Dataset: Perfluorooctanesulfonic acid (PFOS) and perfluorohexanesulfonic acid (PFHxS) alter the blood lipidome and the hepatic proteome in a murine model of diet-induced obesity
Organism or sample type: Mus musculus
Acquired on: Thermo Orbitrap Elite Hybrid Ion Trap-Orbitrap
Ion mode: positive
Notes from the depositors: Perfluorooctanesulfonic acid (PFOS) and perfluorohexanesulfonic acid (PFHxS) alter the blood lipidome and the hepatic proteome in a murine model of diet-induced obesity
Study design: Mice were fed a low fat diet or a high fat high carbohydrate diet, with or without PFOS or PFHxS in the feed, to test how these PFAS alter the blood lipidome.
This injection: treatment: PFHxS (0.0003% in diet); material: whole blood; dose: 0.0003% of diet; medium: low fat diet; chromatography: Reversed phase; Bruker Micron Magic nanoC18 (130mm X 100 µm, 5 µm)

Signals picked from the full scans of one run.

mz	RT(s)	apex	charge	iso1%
595.380	2243	2.3e3	-	-
599.502	2243	1.7e3	-	-
375.251	2243	1.6e3	-	-
683.432	2243	1.6e3	-	-
425.110	2243	1.4e3	-	-
455.349	2243	1.4e3	-	-
398.078	2243	1.1e3	-	-
472.098	2243	1.1e3	-	-
723.492	2243	9.7e2	-	-
457.117	2243	8.2e2	-	-
788.613	2245	6.7e3	-	-
603.533	2245	5.2e3	1	53
529.137	2245	4.2e3	1	37
487.279	2245	3.5e3	1	35
507.328	2245	2.4e3	-	-
463.302	2245	2.1e3	-	-
419.277	2245	2.1e3	-	-
551.354	2245	1.9e3	-	-
639.406	2245	1.8e3	-	-
625.517	2245	1.7e3	-	-
470.087	2245	1.4e3	-	-
727.458	2245	1.3e3	-	-
710.166	2245	1.1e3	-	-
409.133	2248	1.7e3	-	-
791.561	2248	1.5e3	-	-
800.578	2248	9.8e2	-	-
353.041	2251	8.1e3	-	-
402.988	2251	2.3e3	-	-
467.032	2251	1.4e3	-	-
363.022	2251	1.3e3	-	-
492.068	2251	1.2e3	-	-
354.806	2251	9.9e2	-	-
1004.244	2251	8.5e2	-	-
399.046	2254	1.7e3	-	-
499.145	2254	1.1e3	-	-
595.155	2254	1.1e3	-	-
620.289	2257	1.6e4	1	28
603.263	2257	1.3e4	1	27
733.555	2260	1.7e3	-	-
757.555	2260	1.6e3	-	-
533.114	2260	9.9e2	-	-
718.572	2265	7.7e3	1	45
622.406	2265	3.1e3	1	34
738.645	2265	2.9e3	-	-
754.615	2265	2.7e3	-	-
767.540	2265	1.7e3	-	-
689.557	2265	1.3e3	-	-
768.478	2265	1.1e3	-	-
818.589	2265	9.6e2	-	-
639.106	2265	8.2e2	-	-
772.583	2268	4.6e3	-	-
809.586	2268	3.9e3	-	-
553.224	2268	3.6e3	-	-
740.520	2268	2.9e3	-	-
767.152	2268	2.5e3	1	48
369.352	2268	2.3e3	-	-
744.588	2268	2.1e3	-	-
744.552	2268	1.5e3	-	-
415.357	2268	1.5e3	-	-
705.580	2268	1.1e3	-	-
734.568	2271	1.3e4	-	-
810.599	2271	3.4e3	1	56
383.026	2271	2.3e3	-	-
621.076	2271	1.8e3	-	-
780.551	2271	1.7e3	-	-
608.390	2271	1.7e3	-	-
507.065	2271	1.6e3	-	-
706.536	2271	1.6e3	-	-
805.554	2271	1.4e3	-	-
581.083	2271	1.1e3	-	-
698.059	2271	9.0e2	-	-
526.291	2271	8.3e2	-	-
758.568	2272	5.3e3	1	50
789.619	2272	3.5e3	1	28
608.987	2272	3.3e3	-	-
812.615	2272	3.3e3	-	-
625.037	2272	2.1e3	-	-
550.385	2272	1.8e3	-	-
811.667	2272	1.7e3	1	53
515.086	2272	1.6e3	-	-
814.557	2272	1.6e3	-	-
838.558	2272	1.4e3	-	-
531.026	2272	1.2e3	-	-
381.298	2272	1.1e3	-	-
631.190	2272	9.7e2	-	-
537.966	2272	9.0e2	-	-
703.573	2275	1.1e4	-	-
367.992	2275	8.6e3	-	-
732.552	2275	3.3e3	-	-
746.604	2275	3.2e3	1	49
747.571	2275	2.8e3	-	-
773.586	2275	2.2e3	-	-
457.045	2275	2.0e3	-	-
754.573	2275	1.7e3	-	-
739.649	2275	1.3e3	-	-
830.551	2275	1.2e3	-	-
727.141	2275	9.5e2	-	-
546.352	2277	1.3e4	1	27
526.376	2277	4.3e3	-	-
432.885	2277	4.0e3	-	-
790.557	2277	3.2e3	-	-
458.099	2277	1.7e3	-	-
772.547	2277	1.6e3	-	-
367.245	2277	1.5e3	-	-
493.013	2277	1.4e3	-	-
798.562	2277	1.4e3	-	-
741.524	2277	1.3e3	-	-
636.422	2277	1.3e3	-	-
710.166	2277	1.1e3	-	-
361.032	2277	1.1e3	-	-
745.592	2277	1.1e3	-	-
652.144	2277	1.0e3	-	-
730.573	2277	1.0e3	-	-
449.113	2277	9.5e2	-	-
430.888	2281	5.3e3	-	-
766.536	2281	3.8e3	-	-
475.038	2281	2.2e3	-	-
533.042	2281	1.1e3	-	-
469.136	2281	1.1e3	-	-
459.096	2281	1.1e3	-	-
789.545	2281	1.0e3	-	-
785.651	2284	1.6e3	-	-
369.989	2284	1.6e3	-	-
720.589	2284	1.4e3	-	-
748.526	2284	1.0e3	-	-
1187.306	2284	9.9e2	-	-
443.068	2284	8.3e2	-	-
815.561	2284	8.0e2	-	-
391.165	2285	1.9e3	-	-
614.888	2285	9.1e2	-	-
563.088	2288	1.5e4	1	31
457.099	2288	7.7e3	-	-
548.058	2288	2.3e3	-	-
814.631	2288	1.8e3	1	58
478.997	2288	1.7e3	-	-
918.540	2288	1.5e3	-	-
476.040	2288	1.1e3	-	-
637.145	2288	9.2e2	-	-
626.038	2288	9.1e2	-	-
547.076	2290	1.8e3	-	-
549.056	2290	1.7e3	-	-
788.542	2290	1.7e3	-	-
467.159	2290	1.5e3	-	-
389.305	2290	1.4e3	-	-
493.031	2290	1.1e3	-	-
784.509	2290	9.0e2	-	-
361.060	2290	8.6e2	-	-
397.078	2292	7.8e3	1	21
718.536	2292	1.9e3	-	-
813.618	2292	1.8e3	-	-
456.120	2292	1.4e3	-	-
383.100	2292	1.3e3	-	-
457.117	2292	1.0e3	-	-
547.058	2294	5.4e3	-	-
702.212	2294	3.4e3	-	-
749.357	2294	1.9e3	-	-
441.104	2294	1.8e3	-	-
363.231	2294	1.4e3	-	-
746.966	2294	1.3e3	-	-
396.068	2294	1.1e3	-	-
397.042	2297	1.5e4	-	-
771.339	2297	7.8e3	1	31
413.096	2297	7.4e3	-	-
503.148	2297	2.5e3	-	-
363.250	2297	1.6e3	-	-
768.979	2297	1.2e3	-	-
354.674	2297	1.2e3	-	-
688.939	2297	8.9e2	-	-
535.006	2297	7.8e2	-	-
760.199	2298	7.0e3	-	-
639.087	2298	3.0e3	-	-
614.386	2298	1.6e3	-	-
553.017	2298	1.1e3	-	-
523.114	2298	1.0e3	-	-
421.992	2298	1.0e3	-	-
581.102	2298	9.6e2	-	-
400.005	2298	8.5e2	-	-
455.120	2299	5.9e3	-	-
531.117	2299	5.4e3	1	34
702.437	2299	2.4e3	-	-
724.451	2299	2.3e3	2	79
355.466	2299	1.2e3	-	-
800.578	2299	1.0e3	-	-
610.183	2299	9.3e2	-	-
439.203	2299	8.9e2	-	-
406.350	2299	8.7e2	-	-
711.282	2302	1.1e4	1	30
706.326	2302	3.7e3	-	-
401.341	2302	3.0e3	-	-
680.425	2302	2.9e3	2	81
565.086	2302	2.7e3	-	-
367.085	2302	2.5e3	-	-
549.073	2302	1.8e3	-	-
746.464	2302	1.7e3	-	-
419.037	2302	1.4e3	-	-
914.193	2302	9.4e2	-	-
658.411	2304	2.4e3	2	71
636.399	2304	2.3e3	2	58
385.274	2304	1.5e3	-	-
480.308	2304	1.5e3	-	-
